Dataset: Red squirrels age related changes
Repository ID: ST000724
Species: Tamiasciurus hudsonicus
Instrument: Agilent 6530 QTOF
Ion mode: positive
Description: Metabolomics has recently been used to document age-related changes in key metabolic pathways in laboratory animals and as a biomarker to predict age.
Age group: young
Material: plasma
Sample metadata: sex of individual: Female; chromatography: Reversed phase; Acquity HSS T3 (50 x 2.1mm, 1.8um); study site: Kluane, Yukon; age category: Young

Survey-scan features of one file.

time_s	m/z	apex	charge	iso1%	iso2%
1155	777.515	3.0e4	3	72	-
1156	971.218	2.5e5	-	-	-
1156	971.498	1.6e5	-	-	-
1156	971.637	1.1e5	-	-	-
1156	849.695	1.0e5	-	-	-
1156	850.187	9.3e4	-	-	-
1156	970.796	8.7e4	-	-	-
1156	849.571	4.9e4	-	-	-
1156	971.919	4.2e4	-	-	-
1156	972.063	2.7e4	-	-	-
1156	755.395	2.6e4	3	136	-
1156	971.078	2.3e5	-	-	-
1156	971.359	2.2e5	-	-	-
1156	970.938	1.7e5	-	-	-
1156	849.940	1.4e5	-	-	-
1156	849.817	1.3e5	-	-	-
1156	850.065	1.3e5	-	-	-
1156	850.433	4.1e4	-	-	-
1156	850.558	2.5e4	-	-	-
1157	353.230	2.9e4	1	19	-
1166	461.216	2.5e5	1	25	4
1166	439.234	1.3e5	-	-	-
1166	137.060	1.2e5	1	9	1
1166	456.260	7.6e4	1	28	-
1166	263.201	4.9e4	1	19	4
1166	899.440	4.6e4	1	50	19
1166	403.213	2.4e4	1	26	-
1166	421.223	2.0e4	1	24	-
1166	313.093	2.0e4	1	20	-
1166	239.094	1.9e4	2	30	-
1166	418.318	8.4e5	1	25	4
1166	400.306	4.3e4	1	25	5
1168	411.179	7.2e4	1	24	5
1168	299.201	3.7e4	1	23	5
1174	512.335	2.5e4	1	29	7
1178	303.157	5.4e4	1	18	-
1181	445.332	5.7e4	1	32	7
1181	503.335	5.0e4	1	30	8
1188	435.201	3.0e4	1	25	7
1197	303.158	2.3e4	1	18	-
1201	371.205	3.8e4	1	18	-
1202	481.354	4.7e5	1	31	6
1202	503.336	1.6e5	1	30	6
1202	983.681	1.2e5	1	63	21
1202	565.306	2.0e4	1	34	9
1206	372.311	2.0e4	1	25	-
1209	464.284	2.5e4	1	32	12
1212	432.332	5.4e4	1	27	-
1212	281.173	5.4e4	1	16	-
1215	335.220	7.1e4	1	19	-
1215	263.163	4.2e4	1	16	-
1223	950.544	1.9e4	-	-	-
1225	409.221	8.0e4	1	22	4
1232	421.221	1.5e5	1	23	-
1232	205.195	5.4e4	1	18	2
1232	416.265	2.7e4	1	24	6
1233	251.163	2.1e4	1	15	-
1236	431.278	3.6e4	-	-	-
1241	359.220	2.8e4	1	22	-
1242	398.327	1.9e4	1	26	6
1244	125.987	4.8e4	-	-	-
1245	84.960	2.0e4	-	-	-
1248	301.143	3.6e4	1	20	-
1248	397.221	2.4e4	1	21	5
1251	289.154	2.8e4	1	14	-
1252	267.172	3.5e4	1	15	-
1252	446.348	7.9e4	1	26	5
1253	339.251	2.4e4	1	22	-
1254	935.415	6.6e4	-	-	-
1255	935.027	1.2e5	-	-	-
1255	935.273	9.0e4	-	-	-
1255	850.111	3.3e4	-	-	-
1255	937.233	3.0e4	-	-	-
1258	301.142	3.2e4	1	17	-
1261	315.197	2.5e4	1	20	-
1262	337.179	2.4e4	-	-	-
1262	337.230	2.0e4	-	-	-
1266	403.246	3.0e4	1	24	6
1269	970.699	5.9e4	-	-	-
1269	970.932	4.5e4	-	-	-
1276	356.280	5.4e4	1	26	-
1277	357.203	2.4e4	1	24	-
1284	400.342	6.2e4	1	26	5
1288	370.295	4.3e4	1	25	4
1292	295.225	1.9e4	1	20	-
1294	339.194	4.7e4	1	21	-
1295	426.359	1.6e5	1	29	5
1296	319.225	8.6e4	1	19	4
1296	279.233	6.9e4	1	21	-
1296	317.209	3.0e4	1	21	-
1299	468.310	1.4e5	1	23	5
1299	490.292	6.6e4	1	25	5
1300	443.243	3.6e4	1	28	-
1302	317.210	2.5e4	1	21	-
1302	518.325	2.3e4	1	31	-
1302	325.215	2.0e4	1	23	-
1303	335.220	2.4e5	1	20	3
1303	295.227	6.5e4	1	18	-
1303	277.216	3.5e4	1	21	-
1303	313.237	1.9e4	1	22	-
